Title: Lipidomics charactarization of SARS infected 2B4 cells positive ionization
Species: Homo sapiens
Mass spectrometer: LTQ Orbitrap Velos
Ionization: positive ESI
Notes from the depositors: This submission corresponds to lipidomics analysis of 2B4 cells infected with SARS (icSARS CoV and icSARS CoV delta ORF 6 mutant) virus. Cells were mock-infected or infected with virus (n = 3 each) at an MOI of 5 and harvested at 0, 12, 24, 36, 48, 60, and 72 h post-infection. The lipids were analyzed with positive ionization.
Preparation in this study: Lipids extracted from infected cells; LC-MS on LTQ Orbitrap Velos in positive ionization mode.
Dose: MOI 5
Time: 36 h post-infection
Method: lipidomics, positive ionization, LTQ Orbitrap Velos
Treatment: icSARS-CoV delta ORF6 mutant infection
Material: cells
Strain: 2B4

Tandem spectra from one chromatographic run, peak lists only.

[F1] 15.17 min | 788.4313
Mass	relative abundance
754.0755	4
753.4067	100
677.3889	32
659.3349	2
619.3318	4
603.5504	11
419.2253	8
393.2192	4
375.1840	2
184.9375	2
184.0105	22

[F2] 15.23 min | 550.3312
Mass	relative abundance
541.5954	19
533.3412	100
532.4156	9
515.3640	6
507.2379	39
506.3158	4
409.3980	5
265.1404	16

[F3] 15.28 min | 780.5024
Mass	relative abundance
764.1216	3
763.5059	100
762.6943	3
745.4839	2
720.5187	29
719.4898	2
637.3322	7
455.2715	2
411.2155	2
367.2177	3
335.2371	11
323.1333	5
317.2069	4
299.1238	3
291.1893	25
289.2103	2
279.0870	8
273.1861	3
255.1053	3
247.1730	6
235.0665	20
191.0309	4

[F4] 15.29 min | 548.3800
Mass	relative abundance
531.3656	100
530.3868	6
513.3337	17
505.2268	47
425.2603	3
407.2519	3

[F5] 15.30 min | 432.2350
Mass	relative abundance
423.7698	2
415.1919	100
414.1959	10
413.4620	2
386.2904	2
385.3528	4
362.2045	13
361.2299	42
359.2993	2
348.6780	3
340.3568	3
322.8736	6
320.9476	7
318.9243	2
318.1863	14
317.2021	30
279.2443	4

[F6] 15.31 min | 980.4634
Mass	relative abundance
963.5377	7
962.6682	2
795.3890	65
777.4124	91
737.3780	7
511.1903	30
493.2617	100
227.0143	17

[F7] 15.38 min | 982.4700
Mass	relative abundance
982.4726	29
965.5652	26
964.3943	7
947.5391	4
919.6108	3
897.5983	4
896.4280	14
873.5206	3
797.3703	76
796.4853	15
779.4362	25
778.4850	9
777.4181	80
737.2158	3
513.2642	21
512.2607	17
511.3200	6
495.3047	19
494.2417	30
493.2501	100
229.0544	8
227.0766	6

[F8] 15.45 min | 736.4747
Mass	relative abundance
719.5007	100
718.6008	3
676.4949	23
675.5247	3
593.3235	5
367.1476	2
335.2253	10
323.1470	3
317.2216	2
305.2048	2
299.1500	2
291.2185	17
279.1001	6
247.1720	4
235.0768	12
191.0431	3

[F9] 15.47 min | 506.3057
Mass	relative abundance
489.3260	100
488.3833	9
471.2978	2
408.2744	2
407.1458	3
325.0374	4
265.1507	8

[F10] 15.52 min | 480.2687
Mass	relative abundance
462.2185	2
434.2860	3
433.2785	6
410.2466	29
409.2497	72
374.2647	2
373.2553	5
366.2015	2
365.2200	5
339.2484	100

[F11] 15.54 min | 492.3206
Mass	relative abundance
484.3297	3
483.7002	12
475.3094	100
474.3288	12
457.2916	2
456.3347	5
455.3645	3
436.3054	8
422.3143	9
421.3145	12
419.1711	2
364.2562	2
363.2193	5

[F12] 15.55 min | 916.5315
Mass	relative abundance
899.4875	100
898.5950	5
773.3813	11
547.1940	4
503.1736	5
459.2361	5
415.1673	6
371.0368	7
343.1127	5
335.1727	26
327.0449	16
317.1899	8
299.1091	8
291.1444	50
289.1540	5
282.9909	49
279.0516	6
255.0514	5
247.1269	14
238.9575	9
235.0324	7
194.9304	7

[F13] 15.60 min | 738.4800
Mass	relative abundance
721.4766	100
720.4634	10
703.4104	3
595.3041	7
594.3246	3
378.2486	3
337.2108	5
336.2221	7
335.2212	5
323.0720	2
293.1879	8
292.1726	12
291.1723	13
281.0883	3
280.1032	4
279.0645	5
248.2043	3
247.1646	4
237.0843	4
236.0425	7
235.0344	11
191.0795	3

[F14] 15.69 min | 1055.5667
Mass	relative abundance
554.8942	6
554.2463	100
502.2859	69
413.2386	50
361.2293	27

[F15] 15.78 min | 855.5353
Mass	relative abundance
838.5292	18
837.5648	19
764.5082	58
748.5079	24
721.4313	23
720.4990	20
707.3402	19
704.4918	100
676.4627	17
660.4497	17
616.4345	41
572.4001	32
559.3929	14
528.3774	47
515.2801	18
484.3335	38
471.3195	21
440.2794	22
428.2618	16
384.2192	16
340.1740	23
296.1174	25

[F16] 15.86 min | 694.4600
Mass	relative abundance
677.4680	100
676.5012	7
551.2747	10
550.2988	4
497.2832	2
337.1987	6
336.2149	7
335.2341	6
325.1786	2
293.1765	8
292.1648	12
291.1863	11
281.1661	3
280.0777	4
279.0668	6
255.1002	2
248.1346	3
247.1151	3
237.0670	4
236.0425	8
235.0346	11
191.0190	3

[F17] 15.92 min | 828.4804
Mass	relative abundance
811.4223	100
685.3180	19
629.5393	6
459.1382	6
415.0732	6
371.0623	8
343.1682	5
335.2056	31
327.0305	18
317.2149	8
299.0986	7
291.1705	55
289.2153	4
283.0184	52
279.1580	6
273.1805	5
255.0722	6
247.1407	13
238.9640	11
235.0359	9
194.9796	10
191.0409	4

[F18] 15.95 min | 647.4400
Mass	relative abundance
631.4108	44
630.3899	100
587.4090	56
505.2380	10
335.2278	8
323.1172	2
291.1857	14
279.0716	4
247.1322	2
235.0593	10
191.0469	2

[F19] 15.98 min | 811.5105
Mass	relative abundance
794.5656	23
748.5010	15
720.5415	58
704.5311	23
677.4542	23
676.4871	21
663.4405	16
660.5170	100
632.4982	16
616.4683	19
572.4446	49
528.4265	40
515.3959	26
484.3766	56
471.3510	25
440.3428	28
428.2926	18
427.2692	16
384.2825	20
340.2330	29
310.2161	16
296.1983	37

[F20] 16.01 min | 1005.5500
Mass	relative abundance
988.4999	41
987.4216	10
923.7573	2
882.7264	5
845.5291	2
821.4783	4
820.4837	69
819.4497	20
796.6954	3
780.5483	5
778.4352	100
777.4498	23
554.5414	3
537.0638	3
536.3624	22
535.3657	24
528.3176	3
494.3002	27
493.3129	28
327.1252	4
251.2139	8
209.2202	3

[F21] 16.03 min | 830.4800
Mass	relative abundance
814.4554	10
813.4739	100
812.4717	49
687.2893	19
417.0963	7
336.2137	12
335.2430	31
329.1321	14
327.1152	8
317.1721	9
299.1963	8
292.1798	15
291.1664	66
289.2099	7
285.0162	45
284.0630	8
283.0355	22
279.1578	7
254.9902	6
247.1381	17
240.9694	8
235.0757	9

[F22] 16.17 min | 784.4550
Mass	relative abundance
768.2175	5
767.4155	100
641.2667	25
459.2847	5
415.1299	8
371.1243	8
343.1749	4
335.2079	38
327.0491	22
317.1968	9
299.1508	7
291.1815	67
289.2507	4
283.0317	58
279.1516	8
273.1987	5
255.1843	6
247.1550	17
239.0009	10
235.0784	10
194.9655	10
175.0963	4

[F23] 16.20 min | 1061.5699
Mass	relative abundance
532.3009	69
531.2967	100
530.2523	71
391.2456	17
390.2345	33
389.2254	31

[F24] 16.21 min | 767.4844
Mass	relative abundance
750.5054	30
704.4896	17
676.4534	52
660.4675	22
633.3939	25
632.4576	18
619.3933	17
616.4516	100
588.4242	16
572.4135	20
559.3113	20
528.3846	53
515.3745	22
484.3530	44
472.3021	19
471.2983	39
440.3307	48
427.3029	20
384.2236	23
340.1993	32
310.1808	18
296.1672	44

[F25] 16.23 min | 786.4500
Mass	relative abundance
769.4637	100
768.4470	48
643.3235	26
642.3614	8
373.1211	8
336.2500	10
335.2393	35
329.1102	17
327.1021	7
317.2404	8
299.1527	7
292.2004	17
291.2102	64
285.0717	50
284.1024	11
283.0734	20
255.1390	7
247.1744	15
241.0263	10
235.0829	9
196.9988	9
184.0335	35

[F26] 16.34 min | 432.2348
Mass	relative abundance
415.1836	100
414.2181	18
413.3166	5
397.3070	5
387.2612	2
386.2440	4
376.1435	2
362.2395	15
361.2230	44
344.0670	2
343.2135	3
332.2267	2
322.9250	3
320.9055	5
318.2759	4
317.2791	7
305.3147	3
304.2905	4
288.2494	8
271.3421	2
171.1283	3

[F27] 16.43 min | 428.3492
Mass	relative abundance
411.2678	35
410.2916	37
397.2935	16
393.3018	5
392.2915	6
383.2376	2
382.2129	30
381.3633	3
372.1893	5
355.0605	100
343.2024	3
342.0508	4
340.9883	12
328.3513	8
318.8528	6
309.2985	4
299.1160	74
298.1378	9
285.1246	6
271.1477	5
243.1122	12
210.2328	3

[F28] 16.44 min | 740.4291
Mass	relative abundance
723.4246	100
722.6090	5
597.2899	41
415.1525	7
371.1076	10
335.2276	41
327.0638	22
317.2281	9
299.1436	7
291.2095	77
289.2075	5
283.0554	63
279.1185	6
273.1777	6
255.1016	7
247.1649	18
239.0029	12
235.0803	9
209.0512	7
194.9991	13
191.0593	5
150.9670	14

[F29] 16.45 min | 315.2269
Mass	relative abundance
297.1677	59
287.2075	8
273.1411	5
271.1449	11
269.1548	12
259.1045	14
255.2281	7
253.1768	9
245.1262	64
233.1917	5
227.0738	18
221.1095	7
209.0737	85
195.0635	8
193.0692	16
187.0966	20
177.0602	18
165.0688	58
133.0287	56
121.0184	10
117.0507	100
89.0558	13

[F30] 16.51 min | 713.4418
Mass	relative abundance
696.3318	3
695.4327	3
657.3691	2
641.3737	8
601.2950	34
529.3019	6
513.3372	72
455.2341	30
401.1753	30
313.1782	100
255.0834	27
201.0221	12
183.0052	9

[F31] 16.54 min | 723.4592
Mass	relative abundance
706.4760	35
660.4531	23
632.4625	49
616.4510	21
589.3707	24
572.4385	100
559.3637	21
528.3884	25
515.3651	35
484.3441	57
471.3132	39
441.3234	19
440.3276	46
428.2824	21
427.3117	26
396.2845	17
384.2523	19
340.2068	42
310.1793	20
296.1748	54
252.1204	19
239.1211	21

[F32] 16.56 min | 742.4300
Mass	relative abundance
725.4124	100
724.4465	20
599.2828	32
598.3016	6
417.0702	6
373.1053	7
336.2158	6
335.1915	32
329.0983	16
317.2114	7
292.1687	13
291.1915	61
285.0355	42
284.0728	7
283.0432	11
279.1245	6
255.1114	6
247.1624	15
241.0182	8
235.0885	6
197.0061	10
152.9463	15

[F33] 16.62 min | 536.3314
Mass	relative abundance
520.9572	2
519.1767	32
518.2634	7
503.1080	7
501.3903	2
490.3094	2
480.2848	2
465.2991	2
438.2689	16
437.2467	7
281.0766	5
184.0479	100

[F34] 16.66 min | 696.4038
Mass	relative abundance
679.4175	100
678.6601	9
553.2255	67
415.1504	4
379.1847	6
371.0880	9
335.2166	36
327.0381	20
317.2219	8
297.1019	5
291.1916	71
283.0439	55
279.0943	6
255.1741	7
253.0889	6
247.1629	15
238.9889	13
235.0737	9
209.0388	9
194.9686	11
165.0427	7
150.9644	30

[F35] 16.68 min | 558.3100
Mass	relative abundance
541.3959	6
417.2717	100
416.2901	17
415.2670	18

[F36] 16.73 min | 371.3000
Mass	relative abundance
355.0577	6
354.2614	100
353.3929	15
315.1727	6
268.2541	2
228.1385	45
227.1156	34

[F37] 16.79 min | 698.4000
Mass	relative abundance
681.3902	100
680.5222	5
555.2465	50
373.1703	8
335.2012	28
329.0699	16
317.2020	5
292.1742	7
291.1879	55
285.0348	44
284.0427	5
283.0190	6
279.1594	5
255.1203	5
247.1546	12
241.0016	9
235.0841	7
209.0414	6
196.9850	8
165.0081	5
152.9344	27
150.9592	5

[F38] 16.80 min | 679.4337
Mass	relative abundance
662.4543	48
616.4153	25
603.4164	17
588.4366	38
572.4359	21
545.3451	22
528.3964	100
515.3544	39
484.3623	20
471.3220	43
441.3253	14
440.3403	56
427.3175	32
396.2723	20
384.2444	24
383.2861	17
340.2167	34
310.1842	15
296.1731	62
283.1568	17
252.1302	18
239.1198	22

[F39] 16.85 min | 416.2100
Mass	relative abundance
399.2720	11
398.2398	10
397.2671	3
342.1718	3
296.0875	27
295.0519	15
280.0771	3
278.0767	7
277.0636	5
248.0401	3
145.0256	3
134.0255	4
133.0074	6
127.9802	3
126.9879	9
120.0342	63
119.0428	100
117.0301	2
91.0489	4

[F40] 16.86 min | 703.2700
Mass	relative abundance
686.4669	5
685.3934	10
667.3528	3
617.8258	5
617.2217	100
537.2445	3
531.1466	7
469.1897	19
451.1716	3
433.1730	4
383.1060	24
235.0430	24
199.0575	6
184.0209	2
148.9632	4

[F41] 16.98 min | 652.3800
Mass	relative abundance
652.3850	6
635.3461	90
634.4244	12
597.3396	9
509.1987	100
371.1591	6
335.1989	38
327.0190	23
297.0444	6
291.1566	54
283.0239	49
259.1104	17
253.0497	6
247.1415	11
238.9890	12
235.0843	6
233.1130	6
209.0186	15
194.9759	11
184.0060	12
165.0033	9
150.9355	40

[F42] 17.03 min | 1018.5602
Mass	relative abundance
1001.6235	100
1000.4699	32
992.8250	22
983.5039	17
937.6050	10
929.6023	15
928.7430	57
910.1797	33
833.4846	42
828.5764	22
810.1135	52
801.6628	12
777.3989	40
728.4575	51
628.3586	16
601.3401	31
549.4973	18
529.3511	11
528.4505	17
493.2978	22
428.2699	14
401.2991	32

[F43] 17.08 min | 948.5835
Mass	relative abundance
931.5486	11
913.5620	100
841.5161	2
801.4290	6
713.4420	24
673.3644	16
601.3851	6
513.3311	26
473.2687	17
401.2001	4
313.1827	15
273.1216	7
255.1131	2

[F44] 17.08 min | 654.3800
Mass	relative abundance
637.3726	100
636.3817	33
598.3669	18
597.3519	15
518.3567	10
511.2224	89
510.2277	27
336.2291	11
335.2417	37
329.0821	19
292.1982	16
291.1883	51
285.0638	46
283.0872	12
259.1436	23
253.0605	8
247.1718	11
233.1113	10
209.0486	15
165.0487	12
152.9728	36
150.9836	15

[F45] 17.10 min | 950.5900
Mass	relative abundance
933.5642	11
915.5836	100
914.7778	4
843.5048	2
803.4276	4
715.4619	15
714.4672	8
675.3746	10
674.3854	5
673.3651	2
603.3130	3
602.3219	3
515.3158	9
514.3260	10
513.3246	7
475.2571	6
474.2764	6
473.2780	5
315.1502	2
314.1691	6
313.1648	6
273.0843	3

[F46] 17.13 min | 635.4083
Mass	relative abundance
618.4236	60
617.4337	45
572.3978	27
559.3881	31
544.4037	33
529.3977	13
528.4156	20
501.3157	20
484.3685	100
471.3323	73
441.3443	37
440.3305	17
427.3219	30
424.3077	12
396.3084	29
383.2798	19
340.2244	42
312.1831	13
310.2079	20
296.1812	50
252.1536	23
239.1327	21

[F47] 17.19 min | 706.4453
Mass	relative abundance
690.0667	5
689.4525	100
688.4249	10
671.4230	18
670.4686	2
655.3842	12
637.4577	10
633.3505	8
620.1602	2
615.3974	5
599.3774	3
549.3214	5
543.4053	3
349.2487	7
323.1739	2
305.1971	10
291.2059	3
279.0713	4
261.1894	3
235.0333	9
191.1033	2
183.9988	17

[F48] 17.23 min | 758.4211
Mass	relative abundance
741.4000	100
740.6010	14
739.6924	3
685.3353	3
643.2891	3
617.5917	3
573.3535	11
529.3374	2
503.1317	2
493.2383	73
339.7518	2
289.1722	4
183.9755	24

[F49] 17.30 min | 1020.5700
Mass	relative abundance
1004.3944	3
1003.5315	49
1002.6271	11
985.6764	3
929.5297	2
911.3926	4
835.4579	83
834.5114	25
833.5562	8
795.5093	3
780.6188	2
779.3903	100
778.4103	51
777.4214	16
551.4534	19
550.3754	28
549.3714	20
495.3215	15
494.2744	32
493.3245	14
266.1346	3
265.1912	9

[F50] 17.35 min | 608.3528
Mass	relative abundance
591.3549	44
590.5306	5
552.3454	9
551.3494	2
465.1621	100
371.1149	3
335.2196	12
327.0618	7
297.0705	2
291.1874	26
283.0337	28
253.0671	6
247.1506	4
239.0255	6
235.0732	3
209.0598	9
195.0034	6
184.0580	2
165.0247	9
150.9523	19

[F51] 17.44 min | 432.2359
Mass	relative abundance
416.1032	4
415.1943	100
414.2309	23
413.3139	8
397.2376	5
396.2358	3
386.3704	3
376.2325	7
362.2961	3
361.3514	14
345.1823	2
344.0888	3
343.1289	3
331.2513	3
322.9200	7
320.8908	10
317.3213	4
288.2686	3
256.2316	3
229.1699	3
145.0275	2
129.0955	4

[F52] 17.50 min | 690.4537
Mass	relative abundance
690.4637	2
673.4360	33
672.4787	7
655.4308	29
618.0096	4
617.3663	100
599.3649	35
561.3360	14
543.3265	3

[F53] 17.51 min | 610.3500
Mass	relative abundance
593.3185	50
592.3939	10
467.1803	100
466.2186	17
465.2050	5
355.0322	4
335.2112	12
329.0762	6
292.1764	5
291.1823	27
285.0392	29
284.0550	3
283.0396	5
253.0643	6
247.1500	3
241.0163	4
235.0736	3
209.0500	8
196.9882	4
165.0189	9
152.9574	21
150.9311	5

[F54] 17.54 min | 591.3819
Mass	relative abundance
574.3956	44
573.4012	11
528.3507	24
515.3192	52
500.3580	17
485.3488	27
484.3851	11
471.2957	9
457.2661	17
443.2509	10
440.3128	100
427.2739	51
396.2591	9
383.2697	18
380.2473	9
339.2380	8
334.1523	16
296.1567	52
283.1526	9
252.1442	10
239.1105	19
208.1076	10

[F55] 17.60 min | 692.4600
Mass	relative abundance
675.4482	100
674.5380	33
657.4602	32
632.4332	6
619.3837	93
618.4134	18
617.5308	3
615.3782	4
601.3677	38
600.4084	7
581.2757	3
578.3799	4
563.2946	19
562.4064	3
551.4603	3
549.3049	4
545.3631	4
335.2464	4
291.1956	8
279.1013	3
235.0511	5
184.0339	44

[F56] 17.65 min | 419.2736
Mass	relative abundance
419.2719	3
402.2294	5
401.2784	5
387.2565	12
363.1647	100
345.2506	81

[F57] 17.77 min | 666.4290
Mass	relative abundance
649.3798	14
648.3712	10
610.3951	11
609.4285	3
596.3921	7
595.4723	2
566.3587	3
546.3999	3
543.4404	3
542.4675	2
509.2105	9
496.4398	2
349.2549	4
305.3066	3
283.0653	5
184.7758	3
183.9816	100
150.9709	2

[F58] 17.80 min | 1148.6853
Mass	relative abundance
1131.5992	2
1113.6864	100
1041.6560	4
1001.5504	7
913.5652	28
873.5126	23
855.5011	2
801.4395	10
713.4515	34
673.3945	20
655.3917	3
601.3232	9
513.3359	24
473.2608	13
455.2644	4
401.1917	7
313.1956	15
273.1179	5
255.0963	3

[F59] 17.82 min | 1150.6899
Mass	relative abundance
1115.6946	100
1114.8613	4
1043.6241	5
1003.5571	6
915.5895	21
914.5983	8
875.5274	14
874.5142	8
803.4432	6
802.5338	5
715.4543	16
714.4718	13
713.4647	6
675.4055	6
674.4144	9
515.4238	6
514.3424	10
513.3635	7
474.3428	6
473.2756	6
314.1991	5
313.1842	8

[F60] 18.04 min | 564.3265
Mass	relative abundance
547.3120	27
421.1484	100
335.2245	6
327.0620	3
297.1015	2
291.1956	7
283.0365	10
239.0231	3
209.0610	9
195.0053	3
165.0200	4
150.9805	14

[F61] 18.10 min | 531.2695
Mass	relative abundance
514.3561	13
513.3534	43
512.3285	11
411.1631	34
397.1825	17
390.9201	3
390.2742	78
389.3120	100
388.2345	6
387.2108	26
373.1895	9
335.2439	4
307.0955	23
291.1952	4
279.0942	6
261.0730	4
243.0720	11
235.1295	23
209.0665	3
133.0284	11
119.0435	12
117.0306	3

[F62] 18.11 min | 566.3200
Mass	relative abundance
549.2971	37
548.4028	3
428.4017	8
423.1613	100
422.2291	7
335.2010	9
329.0645	3
328.3411	3
297.1333	2
291.1752	11
285.0422	9
241.0302	5
209.0585	10
197.0158	6
165.0231	4
152.9522	12

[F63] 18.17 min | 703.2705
Mass	relative abundance
685.4125	6
617.2272	100
537.2572	2
531.1426	7
469.1998	15
451.1677	4
433.1601	4
383.1020	18
235.0563	13
199.0407	9
184.0203	3
148.9601	3
